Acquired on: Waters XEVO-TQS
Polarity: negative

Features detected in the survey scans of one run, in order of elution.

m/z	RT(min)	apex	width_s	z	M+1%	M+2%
146.667	6.06	2.1e6	24	-	-	-
292.377	6.10	5.0e6	95	-	-	-
392.945	6.10	2.5e6	32	-	-	-
254.798	6.15	8.5e6	113	-	-	-
303.900	6.15	7.5e6	55	-	-	-
292.697	6.15	6.1e6	100	-	-	-
123.427	6.15	5.6e6	121	-	-	-
301.339	6.15	4.6e6	74	-	-	-
114.336	6.15	4.2e6	53	-	-	-
392.177	6.15	3.0e6	97	-	-	-
401.011	6.15	2.2e6	26	-	-	-
401.075	6.15	1.7e6	24	-	-	-
294.233	6.19	5.8e6	45	-	-	-
296.474	6.19	4.6e6	53	-	-	-
296.538	6.19	4.4e6	100	-	-	-
383.599	6.19	2.5e6	32	-	-	-
204.863	6.19	2.4e6	26	-	-	-
225.797	6.19	2.4e6	29	-	-	-
478.275	6.19	2.3e6	21	-	-	-
383.151	6.19	2.2e6	40	-	-	-
316.959	6.19	1.8e6	29	-	-	-
294.553	6.24	8.3e6	100	-	-	-
292.761	6.24	6.9e6	100	-	-	-
292.825	6.24	6.6e6	90	-	-	-
294.297	6.24	6.2e6	79	-	-	-
339.237	6.24	4.2e6	126	-	-	-
293.081	6.24	3.9e6	95	-	-	-
310.301	6.24	3.8e6	24	-	-	-
338.661	6.24	2.5e6	24	-	-	-
294.489	6.28	9.0e6	79	-	-	-
293.145	6.28	4.7e6	29	-	-	-
339.301	6.28	3.3e6	124	-	-	-
478.339	6.28	3.2e6	66	-	-	-
296.282	6.28	3.2e6	92	-	-	-
401.651	6.28	3.1e6	66	-	-	-
164.722	6.28	2.9e6	37	-	-	-
403.252	6.28	2.1e6	74	-	-	-
284.310	6.28	2.0e6	50	-	-	-
150.829	6.28	1.9e6	37	-	-	-
175.093	6.28	1.8e6	37	-	-	-
